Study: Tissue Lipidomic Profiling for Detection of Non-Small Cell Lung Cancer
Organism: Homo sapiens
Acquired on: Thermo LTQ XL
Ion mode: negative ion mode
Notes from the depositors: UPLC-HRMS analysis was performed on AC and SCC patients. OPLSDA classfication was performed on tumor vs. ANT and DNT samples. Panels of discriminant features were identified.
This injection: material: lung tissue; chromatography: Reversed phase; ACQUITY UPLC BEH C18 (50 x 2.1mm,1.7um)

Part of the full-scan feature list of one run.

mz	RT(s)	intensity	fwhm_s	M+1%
923.647	599	1.0e5	44	-
822.578	599	5.9e4	33	76
138.008	599	4.4e4	124	-
845.631	599	4.3e4	56	64
127.972	599	3.3e4	34	-
899.686	599	2.9e4	21	-
120.019	599	2.9e4	47	-
155.035	600	4.3e4	53	-
208.153	600	3.5e4	25	-
143.035	600	3.2e4	8	-
761.515	601	6.3e4	32	-
706.550	601	5.0e4	22	-
900.593	602	1.3e5	39	-
836.618	602	7.5e4	20	-
126.001	602	4.4e4	65	-
117.054	602	3.6e4	125	-
1169.276	602	3.6e4	7	-
876.632	602	3.0e4	9	-
796.638	603	8.5e4	25	41
924.649	603	6.0e4	29	-
144.065	603	4.0e4	104	-
731.566	605	9.8e4	28	-
855.745	605	4.9e4	13	-
170.009	605	3.9e4	124	-
915.591	605	2.8e4	12	-
704.544	606	4.3e5	27	41
662.572	606	3.6e5	28	46
729.544	606	6.5e4	13	-
788.621	606	5.2e4	32	-
183.003	606	3.4e4	43	-
121.003	607	3.9e5	9	-
653.546	607	2.3e5	34	39
626.527	607	2.2e5	27	-
906.607	607	1.2e5	21	59
127.997	607	3.2e4	26	-
306.075	607	2.9e4	18	-
186.997	607	2.9e4	6	-
730.562	608	2.0e5	36	-
764.523	608	3.7e4	65	67
215.128	608	3.5e4	28	-
856.608	609	9.2e4	26	-
664.578	609	4.6e4	24	-
150.990	609	3.4e4	33	-
786.565	609	3.1e4	21	-
184.025	610	3.4e4	158	-
149.975	610	3.3e4	58	-
652.543	612	1.3e5	34	-
158.034	612	4.8e4	183	-
122.006	612	3.2e4	27	-
147.029	612	3.1e4	8	-
773.529	613	1.0e5	62	-
893.609	613	4.3e4	61	-
145.014	613	3.5e4	6	-
857.610	614	5.6e4	38	-
283.191	614	3.2e4	11	-
192.004	615	3.6e4	14	-
166.014	615	3.2e4	36	-
827.563	615	3.1e4	32	-
761.533	615	3.1e4	13	-
707.584	615	3.0e4	26	-
756.575	616	4.9e5	27	-
678.557	616	2.9e5	31	67
758.582	616	6.7e4	29	-
769.621	616	4.1e4	32	-
197.009	616	3.1e4	19	-
766.569	617	4.5e4	35	-
103.038	617	4.4e4	220	-
255.232	617	4.1e4	33	-
127.972	617	3.0e4	20	-
705.578	619	2.2e5	33	54
139.005	619	1.1e5	65	-
882.677	619	6.8e4	24	-
890.589	619	6.3e4	25	-
868.644	619	5.8e4	23	-
140.024	619	2.9e4	85	-
155.070	619	2.8e4	14	-
171.030	619	2.7e4	14	-
680.559	620	1.2e5	29	49
313.238	620	3.4e4	61	-
862.607	620	3.1e4	19	-
127.038	620	2.7e4	9	-
757.579	621	2.2e5	29	-
179.034	621	2.8e4	13	-
764.582	623	1.5e5	27	-
885.640	623	4.7e4	34	-
573.484	623	3.2e4	11	-
259.022	624	2.8e4	18	-
136.998	626	1.9e5	39	-
150.990	626	3.2e4	79	-
132.055	626	3.1e4	14	-
881.674	627	8.4e4	39	-
765.586	627	6.8e4	28	-
874.578	627	3.0e4	25	-
407.168	627	2.8e4	15	-
221.030	627	2.7e4	18	-
891.595	628	1.4e5	37	-
884.637	628	8.8e4	33	-
767.605	628	6.5e4	18	59
775.597	628	5.9e4	38	-
651.500	628	5.0e4	42	-
